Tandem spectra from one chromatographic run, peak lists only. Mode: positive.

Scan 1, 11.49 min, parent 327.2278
# ABUNDANT (>33%)
327.2282
# LESS ABUNDANT (8-33%)
126.9713, 192.8751, 210.8859, 215.8842, 220.8696, 230.8813, 233.9008, 235.8948, 243.8837, 325.2144
# LOW ABUNDANCE (<8%)
115.9615, 217.8882, 228.8957, 230.8606, 244.8802, 251.9037, 263.8922

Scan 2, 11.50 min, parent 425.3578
# ABUNDANT (>33%)
425.3564
# LESS ABUNDANT (8-33%)
141.0189, 153.0206, 160.9918, 167.0161, 170.9945, 173.0045, 174.9890, 181.0533, 185.0166, 186.9807, 187.0031, 189.0097, 195.0655, 199.0011, 199.0258, 203.0241, 341.1873

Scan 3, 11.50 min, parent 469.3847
# ABUNDANT (>33%)
469.3845
# LESS ABUNDANT (8-33%)
170.9929, 215.0414, 287.1702
# LOW ABUNDANCE (<8%)
166.0798, 172.9900, 189.0015, 216.0376, 225.0344, 229.0538, 239.0581, 244.0442, 245.0849, 294.0674, 297.1397, 337.1593, 341.1751, 467.5357

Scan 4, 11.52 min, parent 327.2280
# ABUNDANT (>33%)
327.2273
# LESS ABUNDANT (8-33%)
115.9646, 210.8842, 215.8888, 217.8831, 222.8618, 233.8954, 235.8912, 238.8790, 253.9070, 325.2139
# LOW ABUNDANCE (<8%)
107.0885, 225.8831, 231.8918, 234.8990, 243.8863, 251.9057, 261.8949

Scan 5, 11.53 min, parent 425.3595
# ABUNDANT (>33%)
185.0093, 425.3601
# LESS ABUNDANT (8-33%)
130.9997, 155.0350, 157.0214, 169.0063, 170.9936, 172.9880, 174.9917, 176.9867, 185.0464, 188.0327, 191.0032, 197.0700, 198.9962, 199.0249, 205.0219, 237.1167

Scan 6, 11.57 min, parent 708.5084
# ABUNDANT (>33%)
495.2632, 551.3262, 552.3284, 607.3889, 608.3893, 663.4510, 664.4516
# LESS ABUNDANT (8-33%)
439.2033, 496.2674, 553.3333, 609.3974, 665.4565
# LOW ABUNDANCE (<8%)
93.0700, 437.1995, 440.2025, 497.2710, 610.3922, 705.4829

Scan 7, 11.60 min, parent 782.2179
# ABUNDANT (>33%)
117.0912, 175.1305, 186.1241, 215.1446, 380.2472, 409.2635, 438.2845, 447.2890, 467.3056, 496.3342, 496.8345, 497.3276, 525.3527, 554.3618, 554.8781, 583.3873, 612.4091, 621.4075

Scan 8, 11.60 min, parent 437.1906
# ABUNDANT (>33%)
437.1901
# LESS ABUNDANT (8-33%)
90.9802, 120.0842, 127.0257, 130.9992, 142.0144, 147.0854, 171.0307, 173.0042, 211.0156, 250.0520, 269.2277, 299.1391, 317.0901, 327.2215, 371.2906, 373.1851, 391.2856

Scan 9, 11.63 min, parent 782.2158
# ABUNDANT (>33%)
117.0902, 157.1157, 313.1974, 380.2436, 380.7503, 389.2465, 409.2690, 409.7641, 438.2850, 447.2871, 467.3058, 467.8072, 496.3319, 496.8386, 525.3412, 554.3648, 612.9131, 737.5013

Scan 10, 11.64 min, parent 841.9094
# ABUNDANT (>33%)
783.5359, 783.8712, 784.2026, 841.9134
# LESS ABUNDANT (8-33%)
273.1900, 351.2311, 380.2422, 381.2444, 438.2792, 467.3141, 525.8605, 559.5134, 679.4558, 680.4703, 699.4709, 784.9248, 785.1996, 796.5397

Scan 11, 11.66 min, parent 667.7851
# ABUNDANT (>33%)
667.7884
# LESS ABUNDANT (8-33%)
204.0858, 213.1084, 230.0567, 232.1174, 237.1136, 315.1841, 342.7263, 343.2190, 373.2330, 409.2699, 410.2778, 429.2816, 447.2885, 467.3099, 496.3224, 527.3862, 621.4205

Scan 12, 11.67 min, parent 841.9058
# ABUNDANT (>33%)
380.2414, 447.2914, 466.3041, 554.3666, 783.8688, 784.1995, 841.9042
# LESS ABUNDANT (8-33%)
271.1097, 438.2958, 467.3230, 496.8280, 506.3287, 525.8397, 613.4139, 736.0898, 783.5281, 784.8636, 795.5264

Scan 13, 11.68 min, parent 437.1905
# ABUNDANT (>33%)
437.1905
# LESS ABUNDANT (8-33%)
86.0972, 97.0662, 116.9724, 145.0938, 170.9955, 174.9929, 184.8869, 184.9761, 190.9962, 199.0654, 206.1098, 223.1093, 231.0950, 267.1120, 295.1318, 325.1508, 435.3209

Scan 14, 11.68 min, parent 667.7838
# ABUNDANT (>33%)
667.7845
# LESS ABUNDANT (8-33%)
175.1307, 186.1214, 313.1977, 317.1876, 343.2201, 351.2125, 365.1400, 371.2422, 438.2795, 447.2946, 467.3037, 503.3258, 505.3349, 525.3477, 554.3580
# LOW ABUNDANCE (<8%)
345.0815, 591.3766

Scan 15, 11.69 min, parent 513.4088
# ABUNDANT (>33%)
513.4111
# LESS ABUNDANT (8-33%)
256.2594, 257.2587, 283.2617
# LOW ABUNDANCE (<8%)
88.1118, 96.0876, 153.0731, 258.2732, 259.0521, 273.1887, 284.2654, 304.1291, 328.2280, 371.0532, 381.2187, 467.5443, 475.7982, 476.0541

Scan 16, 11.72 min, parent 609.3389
# ABUNDANT (>33%)
609.3367
# LESS ABUNDANT (8-33%)
184.1174, 191.0237, 202.0464, 243.0795, 247.1625, 294.2447, 301.1346, 312.2877, 315.1888, 339.1443, 343.2218, 374.2265, 414.9331, 449.2160, 451.2109, 475.2652, 524.0682

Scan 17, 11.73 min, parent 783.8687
# ABUNDANT (>33%)
783.8673
# LESS ABUNDANT (8-33%)
438.2845, 467.3020, 496.3302
# LOW ABUNDANCE (<8%)
117.0895, 233.1703, 234.1752, 322.2067, 380.2431, 409.2595, 409.7700, 497.3334, 525.3535, 554.3687, 555.3786, 563.3713, 641.4287, 679.4593

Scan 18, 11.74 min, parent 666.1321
# ABUNDANT (>33%)
157.1189, 322.2005, 380.2436, 389.2478, 409.2657, 423.1809, 438.2876, 443.3664, 447.2838, 447.3286, 467.3033, 505.3354, 545.3622, 554.8752, 563.3702, 584.4075, 621.4131, 622.0298

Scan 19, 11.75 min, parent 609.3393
# ABUNDANT (>33%)
609.3362
# LESS ABUNDANT (8-33%)
192.0139, 209.1314, 262.9601, 295.1967, 301.2042, 302.1391, 329.2460, 335.2241, 351.2310, 359.1315, 373.2234, 406.3233, 419.0000, 429.1637, 430.9156, 473.1515, 607.3296

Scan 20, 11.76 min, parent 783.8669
# ABUNDANT (>33%)
783.8662
# LESS ABUNDANT (8-33%)
380.2425, 438.2878, 505.3320, 525.3489, 554.3663, 737.5015
# LOW ABUNDANCE (<8%)
117.0920, 186.1245, 313.1965, 381.2458, 409.2697, 438.7813, 467.3076, 496.3303, 554.8632, 738.5006, 779.2061

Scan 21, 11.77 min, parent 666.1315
# ABUNDANT (>33%)
186.1227, 244.1645, 273.1854, 351.2235, 380.2509, 389.2530, 390.2455, 438.2849, 447.2884, 467.3058, 496.3263, 505.3312, 525.8585, 563.3732, 564.3781, 583.9078, 621.4089, 622.4221

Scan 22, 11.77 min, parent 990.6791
# ABUNDANT (>33%)
990.6779
# LESS ABUNDANT (8-33%)
157.0980, 215.1400, 437.1854, 506.3286, 737.4997, 795.5483, 864.6329
# LOW ABUNDANCE (<8%)
117.0950, 175.1321, 244.1715, 396.1843, 488.3101, 503.3072, 650.1608, 739.4803, 796.4611, 835.5924

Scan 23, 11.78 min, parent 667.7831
# ABUNDANT (>33%)
667.7845
# LOW ABUNDANCE (<8%)
117.0906, 186.1209, 343.2247, 373.2347, 380.2417, 389.2503, 409.2640, 438.2877, 438.7842, 447.2961, 467.3027, 505.3323, 525.3552, 563.3736, 612.4131, 621.4081, 641.4389

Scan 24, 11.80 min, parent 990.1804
# ABUNDANT (>33%)
990.1819
# LESS ABUNDANT (8-33%)
186.1194, 621.4119, 679.4540
# LOW ABUNDANCE (<8%)
97.0662, 157.1000, 206.1369, 233.1741, 234.7594, 291.2252, 302.2079, 348.2607, 429.2870, 447.2905, 505.3341, 680.4565, 853.5765, 911.6357

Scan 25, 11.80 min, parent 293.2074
# ABUNDANT (>33%)
115.9639, 117.9579
# LESS ABUNDANT (8-33%)
74.9383, 108.0926, 109.9292, 116.9702, 126.9719, 128.9664, 165.1255, 182.1082, 205.1235, 212.9516, 219.1219, 229.0386, 229.9523, 249.1036, 253.0975, 267.1768

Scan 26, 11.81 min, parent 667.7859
# ABUNDANT (>33%)
667.7844
# LESS ABUNDANT (8-33%)
409.2678, 563.3737
# LOW ABUNDANCE (<8%)
332.2028, 341.2116, 343.2154, 351.2224, 371.2371, 380.2464, 390.2477, 438.2834, 439.7865, 447.2906, 467.3047, 506.3333, 545.8652, 564.3701, 621.4130

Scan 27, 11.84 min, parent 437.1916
# ABUNDANT (>33%)
437.1922
# LESS ABUNDANT (8-33%)
121.0248, 148.0706, 155.9812, 158.9895, 174.0159, 174.9890, 177.0180, 181.9509, 187.0281, 191.0180, 199.0764, 255.0968, 267.1280, 303.1899, 325.2100, 371.0185, 435.3231

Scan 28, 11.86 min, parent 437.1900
# ABUNDANT (>33%)
437.1897
# LESS ABUNDANT (8-33%)
140.9942, 160.9781, 162.9868, 173.0110, 201.0421, 203.1070, 267.1133, 271.1289, 301.2134, 302.2147, 303.1207, 313.1570, 318.9401, 327.2259, 375.3149, 405.0918, 435.3188

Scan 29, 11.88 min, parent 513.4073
# ABUNDANT (>33%)
513.4098
# LESS ABUNDANT (8-33%)
107.9664, 153.0212, 233.0737, 241.0411, 256.2619, 257.1134, 257.2664, 283.2625, 284.2650, 311.2939, 329.0761, 343.2210, 344.2235, 380.1439, 439.1154
# LOW ABUNDANCE (<8%)
305.8018, 379.3034

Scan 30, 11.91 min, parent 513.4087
# ABUNDANT (>33%)
513.4115
# LESS ABUNDANT (8-33%)
255.0544, 256.2641, 283.2609, 328.2315, 343.2213, 421.3465
# LOW ABUNDANCE (<8%)
109.0971, 169.0979, 189.0095, 207.1124, 257.2778, 285.2713, 287.1916, 311.2975, 346.1382, 383.2857, 431.2246

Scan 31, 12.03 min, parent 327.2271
# ABUNDANT (>33%)
327.2274
# LESS ABUNDANT (8-33%)
115.9636, 210.8836, 233.8964, 238.8766, 243.8878, 325.2113
# LOW ABUNDANCE (<8%)
117.9585, 158.9711, 199.8776, 204.8524, 212.8781, 215.8855, 228.8925, 230.8644, 235.8945, 256.2629, 263.8883

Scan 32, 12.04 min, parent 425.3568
# ABUNDANT (>33%)
174.9888, 425.3584
# LESS ABUNDANT (8-33%)
98.9730, 116.9724, 116.9868, 126.9663, 134.0377, 134.9921, 141.0660, 161.9884, 189.0060, 190.0098, 199.0016, 199.0265, 215.0420, 223.0985, 241.0780, 341.2045

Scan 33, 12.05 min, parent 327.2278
# ABUNDANT (>33%)
327.2265
# LESS ABUNDANT (8-33%)
117.9589, 192.8715, 202.8670, 210.8811, 215.8891, 216.8843, 217.8855, 230.8685, 233.8989, 235.8928, 238.8777, 243.8818, 325.2104
# LOW ABUNDANCE (<8%)
115.9649, 234.8629, 256.8856, 315.1954

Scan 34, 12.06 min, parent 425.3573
# ABUNDANT (>33%)
425.3561
# LESS ABUNDANT (8-33%)
110.9925, 117.9611, 126.9673, 133.0006, 142.9983, 157.0148, 159.0066, 174.9865, 185.0082, 189.0039, 201.0191, 217.0356, 239.0640, 267.0941, 278.1850, 343.2187, 377.2746

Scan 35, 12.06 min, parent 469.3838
# ABUNDANT (>33%)
469.3836
# LESS ABUNDANT (8-33%)
181.0526, 301.2135, 339.1737, 341.1821
# LOW ABUNDANCE (<8%)
132.9950, 135.9431, 138.9890, 178.1649, 197.0370, 203.0334, 205.0294, 225.0997, 322.2465, 355.2654, 357.1862, 372.9811, 466.5358

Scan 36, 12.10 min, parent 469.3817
# ABUNDANT (>33%)
469.3825
# LESS ABUNDANT (8-33%)
170.9926, 174.9926, 181.0498, 187.0022, 335.0817, 339.1842, 401.2663, 466.5275
# LOW ABUNDANCE (<8%)
98.0694, 140.9904, 185.0082, 217.0385, 243.2929, 249.1159, 263.1048, 305.0826, 337.1406

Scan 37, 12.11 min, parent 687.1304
# ABUNDANT (>33%)
685.4316, 687.1311
# LESS ABUNDANT (8-33%)
117.0887, 239.0933, 447.2878, 496.3224, 525.3522
# LOW ABUNDANCE (<8%)
109.1033, 229.1587, 255.1590, 273.1783, 314.1903, 410.2752, 417.2516, 466.2893, 467.1653, 481.9916, 661.8283

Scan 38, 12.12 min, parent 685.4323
# ABUNDANT (>33%)
389.2545, 683.3848, 685.4307
# LESS ABUNDANT (8-33%)
158.9668, 186.1183, 233.0831, 233.1764, 247.8311, 267.1797, 438.2806, 447.2893, 467.8076, 496.8279, 504.3170, 505.3400, 525.3460, 554.8777, 670.9464

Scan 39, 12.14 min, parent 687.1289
# ABUNDANT (>33%)
687.1293
# LESS ABUNDANT (8-33%)
409.2647, 583.3861, 621.4120, 685.4339
# LOW ABUNDANCE (<8%)
167.0569, 186.1248, 302.7193, 315.2009, 331.2078, 371.2386, 447.2878, 467.3260, 467.8100, 516.3375, 525.3427, 563.3684, 679.4592

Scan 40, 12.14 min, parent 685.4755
# ABUNDANT (>33%)
157.1251, 186.1254, 233.1793, 244.1849, 291.2242, 380.2417, 380.7444, 389.2502, 409.2577, 438.2879, 438.7914, 467.2972, 505.3314, 525.8890, 554.3688, 563.3590, 621.4112, 622.4182

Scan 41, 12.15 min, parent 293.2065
# ABUNDANT (>33%)
115.9627, 117.9596
# LESS ABUNDANT (8-33%)
106.0562, 113.9988, 133.9725, 205.1517, 229.9556, 291.2669
# LOW ABUNDANCE (<8%)
98.9591, 99.9503, 109.0742, 116.9657, 119.9535, 135.0776, 135.9671, 251.1467, 264.1117, 264.1537

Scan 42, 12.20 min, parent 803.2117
# ABUNDANT (>33%)
803.2091
# LESS ABUNDANT (8-33%)
81.0745, 101.1042, 189.0148, 215.1367, 343.2189, 360.2392, 373.2200, 380.2474, 409.2625, 413.0193, 563.3764, 584.9110, 649.9113, 698.4700, 783.8822, 800.4874, 801.4754

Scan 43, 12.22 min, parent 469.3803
# ABUNDANT (>33%)
469.3845
# LESS ABUNDANT (8-33%)
90.9762, 103.0542, 466.5268
# LOW ABUNDANCE (<8%)
105.0697, 117.0925, 171.0000, 180.9828, 181.0489, 185.0134, 189.0311, 189.1213, 190.0080, 209.0677, 243.0509, 261.1415, 355.1702, 421.2635

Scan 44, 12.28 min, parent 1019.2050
# ABUNDANT (>33%)
215.1464, 1019.2004
# LESS ABUNDANT (8-33%)
157.1200, 175.1311, 265.1818, 360.7485, 371.2284, 389.2780, 457.0680, 497.8781, 505.3216, 564.3700, 616.4571, 679.4459, 737.5286, 795.5533, 1017.2044, 1017.5658

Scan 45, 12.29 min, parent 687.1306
# ABUNDANT (>33%)
687.1320
# LESS ABUNDANT (8-33%)
685.4276
# LOW ABUNDANCE (<8%)
117.0915, 186.1208, 380.2439, 389.2458, 409.2581, 438.2943, 438.7855, 439.7980, 467.2988, 496.8260, 505.3375, 539.5552, 563.3731, 621.4230, 679.4531, 680.4686

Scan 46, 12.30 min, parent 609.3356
# ABUNDANT (>33%)
609.3341
# LESS ABUNDANT (8-33%)
162.9510, 204.0625, 220.1376, 259.1920, 299.0125, 315.2003, 327.2214, 329.2371, 330.2449, 341.2145, 344.3058, 345.2137, 348.1931, 402.1176, 592.2016, 606.4104, 606.4495

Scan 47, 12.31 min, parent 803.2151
# ABUNDANT (>33%)
438.2827, 803.2112
# LESS ABUNDANT (8-33%)
157.1174, 186.1262, 351.2188, 380.2446, 438.7950, 439.2839, 466.8039, 467.2983, 467.8018, 525.8475, 563.3737, 584.3939, 662.4821, 677.4434, 687.1161, 796.5455

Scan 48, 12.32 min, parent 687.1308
# ABUNDANT (>33%)
687.1287
# LESS ABUNDANT (8-33%)
438.2818, 685.4286
# LOW ABUNDANCE (<8%)
117.0918, 186.1228, 273.1813, 313.1947, 322.1960, 380.2468, 447.2888, 467.3049, 495.3201, 496.8200, 505.3317, 545.4443, 563.3678, 564.3781, 679.4552

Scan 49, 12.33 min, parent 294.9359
# ABUNDANT (>33%)
115.9629, 117.9581, 119.9560
# LESS ABUNDANT (8-33%)
115.9890, 116.9629, 116.9754, 118.9604, 119.1079, 133.9706, 143.9726, 163.9930, 211.9419, 229.9562, 231.9563, 233.9465, 247.9641, 252.9736, 265.1096

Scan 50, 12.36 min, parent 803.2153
# ABUNDANT (>33%)
803.2103
# LESS ABUNDANT (8-33%)
99.0817, 313.1992, 327.2320, 342.2287, 371.2094, 389.2622, 409.7557, 435.1417, 438.7883, 447.2844, 496.3214, 496.8252, 554.3678, 555.3779, 699.9832, 795.5449, 800.4867

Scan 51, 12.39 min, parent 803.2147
# ABUNDANT (>33%)
803.2145
# LESS ABUNDANT (8-33%)
177.1181, 187.0983, 226.9610, 233.1717, 313.1951, 351.7256, 381.2563, 438.7778, 461.2247, 505.3211, 554.8728, 612.9212, 613.4314, 783.8530, 795.5571, 799.3221, 800.4701

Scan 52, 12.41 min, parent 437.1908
# ABUNDANT (>33%)
437.1891
# LESS ABUNDANT (8-33%)
104.0980, 107.0717, 117.9781, 140.0077, 162.9688, 183.0397, 185.0106, 253.0779, 255.0558, 284.7104, 298.3392, 303.1168, 307.2490, 325.2137, 327.2195, 367.1416, 435.3213

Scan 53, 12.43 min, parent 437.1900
# ABUNDANT (>33%)
437.1903
# LESS ABUNDANT (8-33%)
103.9824, 133.0888, 135.1144, 136.0842, 140.0712, 157.0835, 163.0754, 170.9976, 194.0155, 197.0786, 215.0155, 229.1554, 271.1350, 303.1138, 321.1443, 332.1839, 394.2472

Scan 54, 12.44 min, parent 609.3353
# ABUNDANT (>33%)
609.3360
# LESS ABUNDANT (8-33%)
126.9761, 158.9641, 247.0773, 249.0622, 253.0716, 281.0863, 283.2684, 317.1919, 328.2540, 343.2147, 373.2290, 383.2189, 441.2081, 443.1381, 512.2349, 607.3898, 607.5172

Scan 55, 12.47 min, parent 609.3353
# ABUNDANT (>33%)
609.3341
# LESS ABUNDANT (8-33%)
176.0719, 177.0569, 181.9503, 274.0622, 286.1777, 293.1159, 301.2092, 327.2265, 335.1791, 343.1998, 373.2256, 395.1389, 407.1457, 428.1497, 451.1795, 475.2440, 606.4185

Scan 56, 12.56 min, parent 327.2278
# ABUNDANT (>33%)
327.2264
# LESS ABUNDANT (8-33%)
210.8829, 234.8990, 240.8731, 263.8902, 325.2082
# LOW ABUNDANCE (<8%)
88.0780, 117.9609, 192.8739, 217.8822, 222.8692, 228.8963, 233.8974, 235.8961, 238.1332, 238.8763, 261.8967, 263.0432

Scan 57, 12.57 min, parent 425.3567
# ABUNDANT (>33%)
425.3577
# LESS ABUNDANT (8-33%)
90.9781, 116.9806, 153.0185, 154.9882, 156.0405, 158.9917, 161.9984, 169.0278, 170.9916, 181.0496, 184.8971, 184.9856, 188.9983, 192.0244, 206.0236, 233.0807, 343.2186

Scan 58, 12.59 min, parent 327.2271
# ABUNDANT (>33%)
327.2275
# LESS ABUNDANT (8-33%)
98.9618, 128.9592, 192.8692, 202.8679, 215.8875, 217.8882, 228.8996, 233.9017, 235.8986, 243.8780, 253.9031, 261.8914, 325.2050
# LOW ABUNDANCE (<8%)
190.9735, 210.8837, 230.8692, 251.9028

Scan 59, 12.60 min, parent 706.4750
# ABUNDANT (>33%)
706.4775
# LESS ABUNDANT (8-33%)
195.0009, 342.2359, 371.7414, 380.7518, 400.2630, 411.2636, 437.1871, 438.1845, 438.2891, 438.7861, 467.3060, 495.2555, 497.8244, 564.3741, 621.4173, 702.8412, 703.2787

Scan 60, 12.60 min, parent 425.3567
# ABUNDANT (>33%)
425.3553
# LESS ABUNDANT (8-33%)
156.9795, 170.9927, 173.0110, 174.9908, 184.9936, 189.0033, 199.0267, 239.0511, 341.1989, 361.2013
# LOW ABUNDANCE (<8%)
159.0284, 160.0108, 169.0210, 200.0250, 213.0554, 221.0143, 345.2061

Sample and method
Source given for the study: environmental samples
Mass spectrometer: maXis
Preparation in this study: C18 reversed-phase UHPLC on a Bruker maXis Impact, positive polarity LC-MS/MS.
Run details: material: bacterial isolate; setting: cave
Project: Cave Bacteria Metabolic Profiling
